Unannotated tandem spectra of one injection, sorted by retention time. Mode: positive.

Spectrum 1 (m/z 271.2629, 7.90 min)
271.2595 100 | 253.2248 22 | 233.2287 20 | 139.1028 19 | 201.1865 15 | 181.1564 5

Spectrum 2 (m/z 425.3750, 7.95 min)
407.3490 100 | 189.1671 99 | 161.1309 94 | 137.1323 89 | 215.1642 72 | 207.1718 71 | 241.1938 64 | 245.1929 52 | 191.1812 51 | 111.1131 50 | 109.1015 48 | 293.1124 48 | 247.1925 48 | 162.9516 47 | 408.3710 45 | 315.2628 44 | 390.3447 43 | 271.2394 40 | 227.1793 39 | 175.1340 38 | 204.1597 37 | 217.1892 37 | 221.1917 37 | 95.0811 36 | 226.1715 36 | 261.2118 36 | 423.2857 36 | 203.1429 36

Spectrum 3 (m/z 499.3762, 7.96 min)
499.3706 100 | 497.3617 14 | 146.0972 13 | 497.3996 9 | 497.3231 9 | 163.0753 8 | 261.1233 8 | 197.0849 7 | 427.3642 7 | 165.0876 6 | 153.1254 5 | 161.1017 5 | 181.1025 5 | 483.3250 5 | 94.1323 5 | 415.2774 5 | 191.0222 5 | 459.3157 4 | 260.1859 4 | 497.2586 4 | 307.1782 4 | 309.2095 4 | 484.3655 3 | 443.2117 3 | 451.3086 3 | 229.1753 3 | 438.3116 3

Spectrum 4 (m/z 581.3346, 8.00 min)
581.3348 100 | 407.2086 29 | 481.2809 17 | 364.2153 17 | 275.0891 17 | 263.2022 15 | 105.0682 14 | 173.1274 14 | 216.1208 14 | 121.1045 14 | 295.2309 13 | 277.2130 13 | 319.1198 13 | 578.3981 13 | 381.1168 12 | 544.3618 12 | 163.1075 12 | 213.1245 12 | 318.2151 12 | 298.1435 11 | 427.3903 11 | 173.0999 10 | 299.2463 10 | 451.1954 10 | 561.4363 10 | 449.3748 9 | 234.1383 9 | 426.3328 9

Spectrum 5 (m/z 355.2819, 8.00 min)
355.2796 100 | 223.2145 21 | 280.2306 18 | 313.2833 18 | 195.0973 17 | 279.2340 12 | 332.2430 10 | 353.2933 10 | 159.1220 9 | 263.2188 9 | 337.2410 6

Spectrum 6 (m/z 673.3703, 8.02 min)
673.3656 100 | 407.2043 59 | 408.2112 15 | 407.1630 12 | 117.0924 10 | 233.1697 9 | 175.1343 8 | 561.2402 7 | 175.1102 7 | 212.1809 7 | 670.9646 7 | 670.3778 7 | 165.1354 6 | 101.0860 6 | 487.1545 6 | 571.2734 6 | 657.4842 6 | 391.2080 5 | 618.3190 5 | 670.5090 5 | 291.2523 5 | 297.2180 5 | 429.3454 5 | 526.2342 5 | 671.4215 5 | 241.2048 5 | 389.1754 5 | 503.2704 5

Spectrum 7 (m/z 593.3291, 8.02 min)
593.3264 100 | 591.3928 24 | 161.1297 15 | 337.2526 14 | 482.1937 12 | 459.3913 12 | 173.0959 11 | 181.1207 11 | 425.1379 11 | 313.2371 10 | 149.0974 10 | 367.2619 9 | 99.0742 9 | 328.2624 9 | 591.3251 9 | 278.2036 9 | 576.4799 8 | 275.0087 8 | 89.0614 8 | 260.1601 8 | 551.3845 8 | 280.2346 8 | 425.3386 8 | 453.3591 8 | 181.0959 7 | 251.1356 7 | 335.1561 7 | 255.2012 7

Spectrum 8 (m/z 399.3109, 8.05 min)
399.3066 100 | 397.3000 30 | 174.0932 22 | 397.3438 20 | 113.0554 17 | 146.1006 17 | 148.1250 16 | 284.2128 14 | 139.1141 14 | 253.1879 14 | 199.0385 13 | 230.1975 13 | 236.1984 13 | 245.2266 12 | 351.1400 11 | 381.3130 10 | 133.0882 10 | 379.3290 9 | 380.3750 9 | 219.2041 9 | 293.2829 9 | 231.0376 8 | 183.1049 8 | 217.1190 8 | 396.3709 8 | 287.1944 7 | 359.2269 5

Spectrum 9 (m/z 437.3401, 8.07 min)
437.3389 100 | 435.3421 4 | 421.3649 4 | 419.3237 4 | 123.1164 3 | 185.1367 3 | 145.0934 3 | 328.1846 3 | 419.2374 3 | 151.0674 3 | 179.0941 3 | 121.0784 3 | 435.2731 3 | 281.2553 2 | 203.1008 2 | 97.0968 2 | 201.1293 2 | 227.1377 2 | 191.1058 2 | 225.1195 2 | 191.1401 2 | 217.0948 2 | 225.1530 2 | 253.1583 2 | 281.2114 2 | 191.1738 2 | 420.3332 2 | 187.1192 2

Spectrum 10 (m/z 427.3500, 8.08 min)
425.3484 100 | 425.3194 77 | 159.1093 56 | 95.0829 49 | 175.1412 46 | 160.0994 40 | 193.1950 37 | 109.0966 36 | 119.0821 36 | 163.1429 31 | 219.2070 29 | 245.2075 29 | 148.0697 29 | 191.0215 29 | 285.2700 28 | 284.1528 27 | 412.2527 27 | 223.1385 26 | 275.2262 26 | 267.1843 25 | 121.0938 25 | 183.1061 25 | 410.1967 25 | 324.2421 25 | 368.3086 24 | 125.0540 24 | 129.0637 23 | 160.0547 23

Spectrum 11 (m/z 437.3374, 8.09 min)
437.3375 100 | 233.1875 8 | 187.1487 6 | 200.1671 5 | 260.0602 5 | 435.2492 5 | 408.2667 5 | 121.0397 5 | 193.1397 5 | 421.2944 5 | 123.1121 4 | 305.2308 4 | 105.0684 4 | 257.1447 4 | 435.3439 4 | 174.1345 4 | 253.1888 4 | 271.1466 4 | 153.1300 4 | 175.1142 4 | 143.0111 4 | 295.1993 4 | 423.2969 4 | 243.1873 3 | 389.2968 3 | 421.3457 3 | 207.1347 3 | 393.3384 3

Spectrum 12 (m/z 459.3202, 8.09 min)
459.3232 100 | 440.3448 12 | 288.2085 11 | 96.0928 10 | 456.3665 10 | 457.3543 10 | 235.1222 9 | 245.1748 9 | 356.2747 8 | 217.1929 8 | 178.9923 8 | 249.1801 8 | 123.1146 7 | 215.1797 7 | 260.1585 7 | 457.2979 7 | 115.0740 7 | 343.1779 7 | 423.3884 7 | 207.1225 6 | 439.3549 6 | 444.2799 6 | 353.2459 6 | 245.2398 6 | 275.1753 6 | 398.3037 6 | 217.1403 6 | 419.0562 5

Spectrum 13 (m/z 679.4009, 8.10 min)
365.1378 100 | 117.0911 81 | 115.0720 37 | 233.1679 37 | 175.1293 36 | 337.0978 36 | 437.2298 35 | 401.2117 33 | 661.4663 32 | 677.3539 32 | 283.2518 27 | 338.1175 27 | 541.4016 26 | 659.5667 24 | 219.1167 24 | 173.1055 22 | 379.3584 22 | 665.3423 22 | 509.3762 22 | 624.2437 21 | 676.3788 21 | 339.2858 21 | 581.4301 21 | 97.0580 21 | 251.1743 21 | 177.0931 20 | 387.2794 20 | 83.0835 20

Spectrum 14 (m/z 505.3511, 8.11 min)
505.3439 100 | 463.3559 21 | 464.3544 9 | 482.3495 8 | 429.1357 7 | 465.3604 7 | 251.1177 7 | 503.3250 6 | 135.0809 6 | 225.1484 5 | 503.2496 5 | 313.2260 5 | 327.2946 5 | 349.1526 5 | 159.1088 5 | 260.1887 5 | 426.3741 4 | 339.1743 4 | 281.1492 4 | 482.2552 4 | 415.3120 4 | 160.1910 4 | 483.3278 4 | 165.0538 3 | 179.1084 3 | 249.1139 3 | 307.2840 3 | 467.3366 2

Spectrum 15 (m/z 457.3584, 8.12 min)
457.3560 100 | 455.3408 69 | 123.1199 35 | 227.1767 27 | 439.3533 26 | 439.3040 24 | 173.1325 20 | 107.0844 20 | 269.2340 20 | 393.3463 20 | 423.3625 20 | 100.0465 19 | 95.0834 18 | 441.3781 18 | 174.0659 17 | 243.2051 17 | 175.1046 16 | 175.1340 16 | 155.0766 16 | 257.1669 16 | 193.1016 15 | 440.3556 15 | 228.9028 15 | 455.2447 14 | 221.1441 14 | 277.2168 14 | 301.2354 14 | 327.2362 14

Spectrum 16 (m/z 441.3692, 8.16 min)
441.3647 100 | 97.0984 21 | 439.3613 18 | 405.3180 12 | 109.0938 12 | 269.2267 12 | 185.1306 11 | 119.0905 11 | 322.1887 9 | 287.2324 9 | 434.7607 9 | 177.1678 9 | 425.4305 8 | 130.1079 8 | 439.3913 8 | 423.2900 8 | 91.0559 8 | 338.2894 8 | 219.1987 8 | 423.3280 7 | 201.1585 7 | 303.2320 7 | 423.3584 7 | 236.1736 7 | 299.2722 7 | 325.2712 7 | 298.2309 7 | 243.1884 7

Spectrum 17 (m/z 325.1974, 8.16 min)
325.2007 100 | 285.2706 26 | 267.2647 15 | 269.1417 10 | 99.0740 10 | 95.0856 9 | 227.1818 8 | 188.1282 8 | 195.1817 8 | 81.0561 7 | 303.1805 7 | 202.1926 6 | 181.1586 6 | 303.2321 6 | 111.0726 6 | 239.1182 6 | 170.1056 6 | 97.0694 5 | 284.2372 5 | 249.2500 5 | 323.2758 5 | 303.3039 5

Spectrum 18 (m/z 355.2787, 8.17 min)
355.2807 100 | 331.2961 18 | 295.2735 12 | 317.2224 10 | 337.1783 8 | 320.2742 7 | 340.1518 7 | 353.2635 2

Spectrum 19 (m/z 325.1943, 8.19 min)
285.2866 100 | 256.2597 38 | 285.2355 29 | 267.1529 27 | 89.0558 26 | 103.0746 23 | 197.1343 22 | 138.1348 22 | 227.1634 22 | 268.2639 22 | 181.1934 19 | 223.1963 19 | 195.1788 17 | 257.2669 15 | 200.1792 14 | 267.2791 14 | 323.2235 14 | 323.1356 13 | 183.1142 12 | 269.2192 12 | 307.2075 10 | 267.2433 10 | 195.1599 8 | 141.1538 6

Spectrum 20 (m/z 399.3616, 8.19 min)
397.3340 100 | 381.3519 95 | 203.1087 60 | 301.1152 59 | 381.3278 59 | 339.3026 54 | 226.2484 46 | 383.2549 44 | 361.3792 42 | 151.0997 42 | 215.1463 41 | 159.1202 39 | 383.2943 39 | 200.1487 38 | 205.1192 38 | 213.1605 37 | 201.1666 36 | 199.1446 32 | 397.2615 32 | 165.1342 31 | 168.1291 29 | 207.1866 29 | 147.0819 27 | 241.1937 27 | 256.2030 27 | 263.2721 27 | 276.0446 24 | 379.3071 22

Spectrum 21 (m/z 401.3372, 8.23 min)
399.3119 100 | 401.3392 55 | 221.1519 30 | 193.2086 30 | 162.1458 28 | 159.1169 26 | 344.2453 26 | 269.0552 25 | 156.1059 24 | 107.0694 24 | 399.2412 23 | 125.0843 23 | 95.0734 22 | 120.0800 22 | 147.1093 22 | 105.0380 22 | 237.2181 21 | 366.3264 21 | 163.0667 20 | 231.1986 20 | 187.1474 19 | 251.0504 16 | 381.3536 16 | 226.1657 15 | 356.3396 14 | 399.3517 14 | 303.2785 13

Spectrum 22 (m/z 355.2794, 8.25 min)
355.2746 100 | 338.3175 20 | 353.2878 20 | 236.2292 19 | 296.2849 17 | 130.0574 16 | 331.2978 14 | 150.9655 13 | 263.2294 12

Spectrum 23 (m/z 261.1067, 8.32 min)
261.1058 100 | 177.1102 10 | 227.1904 7

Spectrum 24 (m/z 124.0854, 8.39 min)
124.0876 100 | 124.0516 25

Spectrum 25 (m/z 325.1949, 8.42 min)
325.1949 100 | 283.2646 15 | 269.2131 13 | 191.1827 11 | 307.1567 11 | 307.2537 11 | 309.2135 8 | 309.2468 8

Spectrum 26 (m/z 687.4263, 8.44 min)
297.0228 100 | 613.3446 59 | 315.0374 39 | 298.0327 27 | 685.5051 27 | 427.1472 22 | 483.2055 20 | 223.0195 19 | 316.0365 17 | 614.3655 17 | 279.0066 17 | 295.0007 16 | 233.0160 15 | 225.0390 13 | 267.0177 13 | 371.0964 13 | 270.0298 13 | 425.1452 13 | 371.0624 13 | 323.2432 12 | 217.1506 12 | 249.0107 11 | 177.0091 11 | 313.0042 11 | 269.0306 11 | 266.9961 11 | 207.0211 11 | 667.5181 11

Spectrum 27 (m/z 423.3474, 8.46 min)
421.3406 100 | 219.1738 72 | 175.1432 59 | 243.1804 51 | 293.1168 50 | 227.1750 48 | 177.1292 47 | 137.1271 46 | 109.0958 45 | 107.0798 40 | 244.2175 40 | 151.1163 38 | 327.2654 38 | 283.2044 34 | 273.2464 34 | 327.2975 34 | 255.0340 33 | 203.1357 32 | 199.1440 31 | 115.0330 31 | 243.2123 30 | 219.1367 30 | 181.1276 29 | 239.1374 29 | 407.3174 29 | 93.0693 29 | 259.2324 29 | 328.2731 29

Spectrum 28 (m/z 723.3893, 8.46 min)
723.3814 100 | 721.4068 29 | 721.5108 21 | 555.2257 17 | 705.3426 17 | 721.3478 17 | 227.1267 16 | 720.4877 14 | 594.2620 14 | 667.2766 14 | 667.3293 14 | 369.1949 13 | 521.2475 13 | 555.1096 12 | 263.7868 12 | 499.1414 12 | 537.1766 12 | 159.0742 11 | 599.1403 11 | 147.1115 11 | 265.1776 10 | 720.5773 10 | 129.0970 10 | 184.0695 10 | 289.1905 10 | 707.4548 10 | 224.1454 10 | 538.4264 9

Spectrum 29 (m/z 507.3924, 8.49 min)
507.3882 100 | 223.1259 95 | 289.1498 27 | 98.0562 26 | 487.3667 25 | 265.2086 24 | 505.3091 22 | 93.0679 19 | 189.1742 19 | 353.2387 18 | 209.1022 16 | 298.9674 16 | 187.1177 16 | 505.3542 15 | 143.1118 15 | 207.1006 15 | 304.2147 15 | 212.1326 13 | 283.1042 13 | 464.7329 13 | 281.1790 12 | 244.1897 12 | 395.2397 10 | 313.7988 10 | 504.3642 10 | 195.0794 9 | 227.0999 9 | 377.2653 8

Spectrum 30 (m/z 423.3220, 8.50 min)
423.3210 100 | 421.3602 18 | 191.1788 16 | 217.1844 16 | 403.3539 15 | 237.0501 14 | 421.3265 12 | 231.1637 11 | 367.1933 11 | 162.9805 11 | 349.1516 11 | 293.1183 10 | 119.0864 9 | 171.1066 9 | 203.1817 9 | 95.0635 8 | 105.0647 8 | 339.2294 8 | 368.1805 8 | 405.3536 8 | 95.0825 7 | 147.1056 7 | 145.0801 7 | 327.2655 7 | 211.1668 7 | 123.0800 7 | 121.0993 7 | 165.1263 7

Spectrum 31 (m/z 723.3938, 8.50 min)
723.3910 100 | 721.4728 46 | 611.2744 35 | 499.1478 29 | 720.5133 25 | 721.5403 25 | 593.2537 24 | 137.0928 24 | 720.4675 23 | 325.1979 21 | 169.1072 21 | 326.3258 21 | 165.0907 19 | 557.1242 19 | 481.1307 19 | 175.1200 19 | 310.1859 18 | 173.1315 17 | 287.1834 17 | 253.0979 17 | 425.0309 17 | 609.4175 16 | 177.0874 16 | 667.3419 16 | 234.0938 16 | 721.3977 16 | 301.2053 15 | 183.2132 15

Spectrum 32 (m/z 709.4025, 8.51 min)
365.1329 100 | 707.4053 47 | 654.3493 36 | 264.1287 33 | 707.4483 32 | 222.1839 31 | 653.3446 31 | 707.5011 31 | 279.1454 30 | 233.1741 30 | 117.0834 28 | 137.0766 27 | 691.4548 26 | 172.1166 25 | 225.0138 25 | 654.2949 24 | 373.2114 24 | 281.1317 22 | 357.2667 22 | 634.4703 22 | 101.0585 22 | 227.1248 21 | 237.1203 21 | 177.1660 21 | 445.2681 21 | 635.3437 21 | 552.2814 20 | 159.1045 20

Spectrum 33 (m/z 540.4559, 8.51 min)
540.4526 100 | 282.2692 39 | 537.5472 31 | 521.3853 28 | 97.0564 27 | 407.3222 24 | 537.5126 23 | 243.1781 22 | 91.0363 20 | 279.2318 20 | 326.2209 20 | 311.2816 19 | 267.1539 18 | 507.3882 18 | 349.2990 18 | 138.0642 17 | 182.0877 17 | 236.1341 17 | 538.4001 17 | 156.0938 17 | 211.1258 17 | 378.3856 17 | 537.4212 17 | 423.2497 16 | 281.2841 16 | 95.0468 15 | 179.0986 15 | 283.1847 15

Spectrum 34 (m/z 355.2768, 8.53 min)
355.2815 100 | 97.1038 17 | 313.3148 15 | 123.1166 13 | 353.2667 5

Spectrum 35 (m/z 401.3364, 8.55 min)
401.3348 100 | 399.3034 23 | 275.2788 16 | 381.3595 13 | 399.2732 10 | 366.3237 10 | 119.0719 9 | 399.3564 9 | 215.1369 8 | 223.1219 8 | 191.0006 8 | 275.2551 7 | 276.2996 6 | 93.0510 6 | 164.1543 6 | 381.3357 6 | 213.1348 5 | 244.1748 5 | 235.2225 4 | 384.2716 4 | 261.2530 4 | 233.2113 4 | 107.0766 4 | 385.0575 3 | 327.2854 3 | 342.0930 2 | 241.2002 2

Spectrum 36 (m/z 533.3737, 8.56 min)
533.3710 100 | 531.3663 16 | 191.1368 9 | 245.2289 8 | 109.0985 8 | 95.0856 7 | 108.0933 7 | 370.3321 7 | 242.8490 6 | 248.1450 6 | 211.1280 5 | 374.2441 5 | 517.3734 5 | 516.4677 5 | 528.7003 5 | 143.1075 5 | 281.1728 4 | 171.1229 4 | 249.1075 4 | 497.4493 4 | 195.1023 3 | 447.3329 2 | 530.3630 2 | 527.4090 2 | 338.0127 1

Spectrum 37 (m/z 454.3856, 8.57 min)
454.3814 100 | 436.3742 81 | 406.3678 20 | 196.1323 16 | 437.3830 13 | 437.4091 13 | 437.3253 10 | 180.1344 7 | 154.1203 7 | 203.0631 7 | 438.3665 6 | 258.0955 6 | 325.1003 6 | 226.1380 6 | 271.2081 6 | 323.2518 6 | 266.1234 6 | 348.2869 6 | 375.3042 6 | 419.3342 6 | 436.2472 6 | 393.3733 6 | 155.1003 5 | 419.3763 5 | 137.0857 5 | 185.0514 5 | 244.7489 5 | 282.2807 5

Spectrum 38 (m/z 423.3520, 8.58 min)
421.3489 100 | 180.9935 62 | 219.1721 45 | 376.2979 42 | 217.1591 39 | 149.1253 38 | 183.9072 37 | 237.0495 36 | 350.1797 36 | 367.1866 36 | 134.1011 34 | 421.3133 34 | 213.1021 33 | 365.1870 32 | 203.1623 31 | 217.1872 31 | 173.1255 31 | 137.0928 30 | 193.1494 29 | 205.1941 29 | 346.1911 29 | 217.1364 26 | 337.2857 26 | 109.0984 25 | 380.2918 25 | 159.1138 24 | 349.3584 24 | 421.2787 24

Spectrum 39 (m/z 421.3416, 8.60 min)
217.1514 100 | 237.0484 95 | 159.1160 78 | 173.1314 69 | 180.9772 66 | 403.3333 65 | 349.1638 62 | 228.1838 57 | 181.9938 53 | 294.2506 47 | 243.1770 46 | 293.1074 41 | 217.1815 40 | 177.1596 39 | 285.1747 39 | 290.2176 39 | 405.2855 39 | 97.0989 34 | 253.1240 34 | 419.2796 34 | 189.1019 32 | 247.1929 32 | 178.1118 32 | 207.1694 30 | 175.1083 30 | 226.1626 30 | 295.2328 29 | 403.2919 27

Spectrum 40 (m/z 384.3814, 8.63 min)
384.3806 100 | 382.4393 25 | 382.3105 23 | 109.1015 17 | 95.0846 16 | 368.3321 16 | 113.0592 15 | 159.1058 13 | 274.1245 11 | 352.3708 11 | 327.0795 8 | 367.3344 6 | 325.2616 6

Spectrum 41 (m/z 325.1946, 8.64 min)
325.1933 100 | 244.2304 4 | 279.0553 4 | 211.0520 4 | 153.1547 3

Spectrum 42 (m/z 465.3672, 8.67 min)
463.3477 100 | 110.0941 85 | 177.1184 80 | 368.4317 73 | 179.1153 71 | 425.3479 62 | 225.1564 59 | 175.0987 54 | 193.1462 54 | 381.3333 50 | 463.2910 50 | 403.3592 47 | 235.1791 46 | 374.1064 46 | 411.2788 44 | 445.3569 30 | 258.3183 25 | 207.0084 24 | 252.9039 17

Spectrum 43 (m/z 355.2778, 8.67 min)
355.2731 100 | 353.2447 25 | 222.0457 24 | 353.3275 23 | 313.3175 16 | 296.2945 13 | 287.0069 12 | 240.0544 11 | 353.2865 4

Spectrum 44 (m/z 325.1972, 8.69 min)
325.1964 100 | 203.0880 9 | 323.1457 8 | 269.1157 8 | 209.0494 7

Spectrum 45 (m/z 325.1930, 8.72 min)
325.1933 100 | 181.1737 12 | 269.1273 12 | 205.1272 10 | 191.0977 9 | 289.1750 5 | 215.1467 5

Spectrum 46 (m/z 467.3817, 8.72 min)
465.3776 100 | 467.3777 63 | 465.3134 22 | 193.1068 21 | 93.0673 19 | 167.1139 19 | 228.1566 18 | 447.3815 18 | 449.2205 18 | 307.2987 17 | 406.3260 16 | 230.2244 15 | 323.1646 14 | 133.1029 14 | 165.1297 14 | 269.2531 13 | 187.0353 13 | 95.0820 13 | 433.2222 11 | 464.4133 11 | 355.1616 10 | 465.2283 9 | 426.3918 9 | 145.9619 6 | 465.5347 5 | 451.3016 5 | 465.7612 5

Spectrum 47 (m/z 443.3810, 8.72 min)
167.1400 100 | 177.1379 78 | 123.1171 76 | 425.3741 75 | 427.4002 73 | 441.3852 73 | 95.0820 68 | 135.0833 66 | 271.2359 64 | 385.3467 61 | 425.4338 61 | 81.0759 59 | 141.0845 56 | 149.1323 55 | 203.1581 54 | 285.2719 51 | 315.0977 51 | 426.3885 50 | 109.0910 50 | 217.1858 49 | 403.3459 49 | 195.1756 48 | 344.3342 47 | 441.2966 47 | 107.0841 46 | 203.1807 46 | 137.1262 45 | 319.2396 45

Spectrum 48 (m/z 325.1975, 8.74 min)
325.1981 100 | 280.2321 11 | 323.1786 10 | 163.1069 10 | 323.2614 9 | 172.1530 8 | 323.1606 8 | 124.0874 7 | 265.1025 7 | 310.6770 5

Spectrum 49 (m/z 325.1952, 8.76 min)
325.1933 100 | 205.1156 21 | 182.1853 17 | 257.2518 13 | 321.7849 5

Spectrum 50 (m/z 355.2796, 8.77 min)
355.2760 100 | 173.1316 16 | 171.1030 16 | 239.2420 14 | 353.3112 13 | 338.3424 10 | 282.2082 9 | 211.1440 7 | 314.0641 6 | 353.1505 6 | 285.0172 6

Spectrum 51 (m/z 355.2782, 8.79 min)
355.2752 100 | 353.2867 16 | 165.1232 16 | 222.0120 14 | 267.1488 13 | 149.1353 13 | 231.0950 12 | 255.2253 11 | 339.1555 7

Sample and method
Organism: Homo sapiens
MS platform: maXis
Clinical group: deceased
Treatment: decomposition of donor body outdoors
Material: skin swab
Extract: 80% methanol
Method: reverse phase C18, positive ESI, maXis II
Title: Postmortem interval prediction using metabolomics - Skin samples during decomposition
